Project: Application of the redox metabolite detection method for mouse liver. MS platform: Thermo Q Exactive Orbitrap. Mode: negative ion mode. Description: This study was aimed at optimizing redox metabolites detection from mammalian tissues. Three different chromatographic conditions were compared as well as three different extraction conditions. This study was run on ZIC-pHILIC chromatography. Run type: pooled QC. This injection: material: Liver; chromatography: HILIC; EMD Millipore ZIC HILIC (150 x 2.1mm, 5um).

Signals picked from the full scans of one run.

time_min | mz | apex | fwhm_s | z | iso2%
8.95 | 175.017 | 2.5e6 | 10 | - | -
8.95 | 88.040 | 1.9e6 | 10 | - | -
8.97 | 375.038 | 4.6e5 | 14 | - | -
8.98 | 129.019 | 1.5e6 | 52 | - | -
8.98 | 175.014 | 9.2e5 | 21 | - | -
8.98 | 570.998 | 6.9e5 | 4 | 1 | 14
8.98 | 318.096 | 5.9e5 | 14 | 1 | -
9.00 | 394.965 | 2.2e7 | 4 | 1 | 7
9.00 | 359.043 | 1.1e7 | 22 | 1 | 3
9.00 | 89.024 | 2.8e6 | 6 | - | -
9.00 | 358.047 | 2.8e6 | 22 | - | -
9.00 | 87.009 | 2.5e6 | 9 | - | -
9.00 | 306.985 | 1.8e6 | 4 | 1 | 10
9.00 | 71.014 | 1.5e6 | 13 | - | -
9.00 | 171.007 | 1.0e6 | 15 | - | -
9.00 | 161.046 | 7.8e5 | 40 | - | -
9.00 | 257.981 | 5.0e5 | 4 | 1 | -
9.00 | 174.962 | 4.2e5 | 10 | - | -
9.02 | 432.128 | 3.8e5 | 10 | 1 | 16
9.02 | 351.057 | 1.1e7 | 19 | 1 | 3
9.02 | 522.088 | 4.1e6 | 13 | 1 | -
9.02 | 175.033 | 3.2e6 | 21 | - | -
9.02 | 174.017 | 3.2e6 | 22 | - | -
9.02 | 347.060 | 2.3e6 | 14 | - | -
9.02 | 85.030 | 7.3e5 | 30 | - | -
9.02 | 127.004 | 5.7e5 | 19 | - | -
9.02 | 175.011 | 4.8e5 | 13 | - | -
9.05 | 175.031 | 2.9e6 | 15 | - | -
9.05 | 125.018 | 3.7e5 | 19 | - | -
9.07 | 115.004 | 1.4e7 | 15 | 1 | -
9.07 | 87.009 | 2.4e6 | 4 | - | -
9.07 | 124.011 | 6.6e5 | 9 | - | -
9.07 | 348.061 | 4.2e5 | 13 | - | -
9.09 | 346.056 | 2.2e7 | 14 | - | -
9.10 | 175.025 | 4.9e8 | 21 | 1 | 1
9.10 | 394.965 | 3.6e7 | 3 | 1 | 8
9.10 | 300.040 | 8.7e6 | 15 | 1 | 5
9.10 | 471.071 | 3.0e6 | 13 | 1 | -
9.10 | 306.986 | 2.6e6 | 3 | 1 | 11
9.10 | 249.022 | 1.9e6 | 16 | - | -
9.10 | 257.981 | 1.2e6 | 3 | 1 | 18
9.10 | 362.037 | 1.0e6 | 15 | - | -
9.10 | 570.998 | 9.3e5 | 3 | 1 | 16
9.10 | 114.020 | 8.2e5 | 19 | - | -
9.10 | 322.022 | 8.0e5 | 20 | - | -
9.10 | 135.971 | 7.3e5 | 25 | - | -
9.10 | 99.009 | 4.9e5 | 27 | - | -
9.10 | 426.937 | 4.5e5 | 4 | - | -
9.10 | 134.047 | 4.3e5 | 16 | - | -
9.10 | 286.060 | 3.9e5 | 3 | - | -
9.12 | 124.007 | 7.1e7 | 19 | - | -
9.12 | 186.004 | 3.2e6 | 19 | - | -
9.12 | 271.004 | 6.7e5 | 28 | - | -
9.15 | 126.003 | 3.2e6 | 19 | 1 | -
9.15 | 406.009 | 1.1e6 | 16 | - | -
9.15 | 125.007 | 6.4e5 | 18 | - | -
9.15 | 499.051 | 4.5e5 | 16 | 1 | 32
9.17 | 125.011 | 1.8e6 | 18 | - | -
9.17 | 126.012 | 4.3e5 | 19 | - | -
9.17 | 79.957 | 3.8e5 | 19 | - | -
9.20 | 229.976 | 5.7e5 | 19 | 1 | -
9.20 | 124.012 | 4.6e5 | 9 | - | -
9.20 | 182.009 | 4.2e5 | 18 | - | -
9.24 | 394.965 | 1.5e7 | 5 | 1 | 8
9.24 | 306.985 | 1.1e6 | 5 | - | -
9.24 | 257.981 | 5.5e5 | 5 | - | -
9.27 | 145.062 | 1.1e7 | 15 | 1 | 1
9.27 | 662.104 | 2.5e6 | 12 | 1 | 6
9.27 | 456.087 | 1.5e6 | 31 | 1 | 9
9.27 | 127.051 | 7.7e5 | 12 | 1 | -
9.27 | 787.121 | 4.9e5 | 12 | 1 | 11
9.29 | 540.054 | 1.8e6 | 12 | 1 | 5
9.34 | 188.057 | 3.5e6 | 13 | 1 | -
9.37 | 135.971 | 6.2e5 | 13 | - | -
9.47 | 143.108 | 6.9e5 | 21 | - | -
9.47 | 324.094 | 4.0e5 | 14 | 1 | -
9.49 | 394.966 | 2.0e7 | 5 | 1 | 8
9.49 | 306.985 | 1.5e6 | 3 | 1 | 10
9.49 | 257.981 | 7.6e5 | 3 | 1 | 22
9.49 | 570.998 | 4.0e5 | 3 | 1 | 12
9.52 | 91.022 | 8.6e5 | 5 | 1 | -
9.52 | 353.054 | 7.2e5 | 20 | 1 | 4
9.52 | 110.985 | 6.9e5 | 6 | - | -
9.62 | 91.022 | 8.4e5 | 12 | - | -
9.65 | 110.985 | 1.3e6 | 8 | - | -
9.65 | 128.035 | 1.2e6 | 9 | 1 | -
9.65 | 78.959 | 5.6e5 | 12 | - | -
9.65 | 102.056 | 5.5e5 | 9 | - | -
9.65 | 168.028 | 4.3e5 | 14 | 1 | -
9.67 | 146.046 | 8.2e6 | 14 | 1 | 1
9.67 | 332.076 | 1.6e6 | 45 | 1 | 4
9.67 | 333.068 | 5.8e5 | 40 | 1 | 8
9.72 | 545.065 | 6.9e5 | 11 | 1 | 9
9.75 | 214.049 | 1.4e6 | 15 | 1 | -
9.75 | 132.030 | 9.8e5 | 6 | - | -
9.75 | 525.037 | 4.5e5 | 14 | 1 | -
9.80 | 89.024 | 7.8e5 | 6 | - | -
9.80 | 78.959 | 4.1e5 | 4 | - | -
9.82 | 503.055 | 1.9e7 | 13 | 1 | 7
9.82 | 304.061 | 1.1e7 | 13 | 1 | 4
9.82 | 153.997 | 1.1e7 | 13 | 1 | 5
9.82 | 394.965 | 8.4e6 | 4 | 1 | 8
9.82 | 94.981 | 2.7e6 | 35 | - | -
9.82 | 558.066 | 2.4e6 | 13 | 1 | 5
9.82 | 481.040 | 1.3e6 | 13 | 2 | -
9.82 | 96.970 | 1.1e6 | 7 | - | -
9.82 | 339.076 | 7.5e5 | 12 | 1 | 5
9.82 | 306.985 | 5.6e5 | 4 | 1 | 10
9.82 | 135.030 | 4.8e5 | 74 | - | -
9.85 | 132.030 | 1.3e6 | 10 | 1 | -
9.85 | 381.543 | 1.1e6 | 13 | 2 | -
9.85 | 182.059 | 9.7e5 | 13 | 1 | -
9.85 | 91.022 | 8.6e5 | 7 | - | -
9.85 | 347.039 | 6.8e5 | 12 | 1 | 5
9.85 | 244.059 | 6.4e5 | 13 | 1 | -
9.87 | 78.959 | 5.1e5 | 4 | - | -
9.89 | 675.073 | 7.6e5 | 10 | 1 | 13
9.89 | 143.108 | 7.2e5 | 12 | - | -
9.92 | 343.020 | 6.3e6 | 9 | 1 | 3
9.92 | 446.034 | 3.8e5 | 15 | - | -
9.94 | 171.007 | 3.2e7 | 15 | 1 | 1
9.94 | 192.988 | 5.4e5 | 15 | - | -
9.96 | 394.966 | 4.7e6 | 4 | 1 | 8
9.96 | 566.980 | 7.4e5 | 4 | 1 | 8
9.97 | 363.034 | 2.6e6 | 12 | 1 | 3
9.97 | 229.012 | 2.1e6 | 12 | 1 | 2
9.97 | 381.045 | 8.7e5 | 13 | - | -
9.97 | 135.971 | 5.2e5 | 27 | - | -
9.97 | 401.026 | 4.5e5 | 9 | 1 | 5
9.99 | 426.023 | 3.2e6 | 14 | 1 | -
10.01 | 495.042 | 8.1e5 | 8 | 1 | 4
10.07 | 117.019 | 6.1e6 | 14 | 1 | 1
10.10 | 323.029 | 5.7e6 | 13 | 1 | 2
10.10 | 409.044 | 6.7e5 | 17 | - | -
10.10 | 396.960 | 5.2e5 | 6 | - | -
10.10 | 99.009 | 4.6e5 | 29 | 1 | -
10.10 | 391.033 | 4.3e5 | 16 | 1 | -
10.12 | 606.075 | 3.5e6 | 14 | 1 | 5
10.12 | 515.056 | 4.4e5 | 12 | 1 | 5
10.14 | 147.030 | 3.9e6 | 27 | 1 | 1
10.14 | 129.019 | 2.7e6 | 25 | 1 | 1
10.14 | 302.534 | 1.1e6 | 14 | 2 | -
10.14 | 209.030 | 8.6e5 | 24 | 1 | -
10.18 | 191.020 | 4.6e6 | 29 | 1 | 1
10.18 | 87.009 | 1.1e6 | 18 | - | -
10.18 | 111.009 | 5.5e5 | 29 | 1 | -
10.18 | 487.100 | 4.9e5 | 12 | 1 | 4
10.21 | 94.981 | 2.6e6 | 135 | - | -
10.25 | 367.052 | 6.2e5 | 20 | 1 | -
10.25 | 135.971 | 5.1e5 | 18 | - | -
10.36 | 394.966 | 1.4e7 | 4 | 1 | 8
10.36 | 306.986 | 1.0e6 | 4 | 1 | 10
10.36 | 257.982 | 5.2e5 | 4 | 1 | 26
10.40 | 347.040 | 2.4e6 | 13 | 1 | 2
10.47 | 91.022 | 7.9e5 | 18 | - | -
10.47 | 135.971 | 5.1e5 | 13 | - | -
10.51 | 115.076 | 3.8e5 | 50 | - | -
10.54 | 193.035 | 1.4e6 | 22 | 1 | 2
10.58 | 394.966 | 5.2e6 | 5 | - | -
10.58 | 105.019 | 6.9e5 | 18 | 1 | -
10.58 | 140.012 | 6.2e5 | 15 | - | -
10.58 | 396.961 | 4.3e5 | 4 | 1 | -
10.62 | 133.014 | 1.1e7 | 18 | 1 | 1
10.62 | 115.004 | 1.2e6 | 15 | 1 | -
10.62 | 261.948 | 7.8e5 | 20 | - | -
10.65 | 96.970 | 4.7e6 | 22 | - | -
10.65 | 194.947 | 8.2e5 | 13 | - | -
10.65 | 91.022 | 8.0e5 | 11 | - | -
10.65 | 78.959 | 7.6e5 | 15 | - | -
10.65 | 176.936 | 6.3e5 | 13 | - | -
10.65 | 216.929 | 4.5e5 | 20 | - | -
10.65 | 314.906 | 3.7e5 | 12 | - | -
10.65 | 357.000 | 3.6e5 | 12 | 1 | 4
10.67 | 259.022 | 2.5e6 | 18 | 1 | 2
10.69 | 143.108 | 6.8e5 | 107 | - | -
10.69 | 333.060 | 4.9e5 | 12 | 1 | -
10.72 | 135.971 | 4.9e5 | 31 | - | -
10.76 | 136.033 | 4.8e5 | 9 | - | -
10.83 | 423.023 | 5.8e6 | 15 | 1 | 4
10.83 | 289.033 | 2.2e6 | 13 | 1 | 2
10.83 | 422.027 | 1.5e6 | 15 | - | -
10.87 | 135.030 | 1.6e7 | 24 | - | -
10.87 | 207.015 | 3.6e6 | 20 | 1 | 2
10.87 | 179.056 | 4.4e5 | 18 | 1 | -
10.89 | 445.054 | 5.1e5 | 12 | 1 | 3
10.94 | 89.024 | 6.1e5 | 13 | - | -
10.98 | 282.020 | 5.4e5 | 13 | 2 | -
11.00 | 565.049 | 2.4e6 | 14 | 1 | 4
11.15 | 362.051 | 3.3e6 | 13 | 1 | 2
11.24 | 135.971 | 4.8e5 | 9 | - | -
11.24 | 742.072 | 4.3e5 | 13 | 1 | -
11.27 | 259.022 | 4.4e6 | 13 | 1 | 2
11.40 | 394.966 | 1.8e6 | 4 | 1 | -
11.53 | 394.966 | 3.1e6 | 4 | 1 | 8
11.53 | 175.025 | 2.8e6 | 26 | 1 | -
11.56 | 89.024 | 5.4e5 | 9 | - | -
11.66 | 254.982 | 3.9e5 | 19 | 1 | 5
11.67 | 88.988 | 4.6e5 | 11 | - | -
11.71 | 91.022 | 8.0e5 | 24 | - | -
11.80 | 351.057 | 1.2e6 | 12 | 1 | 3
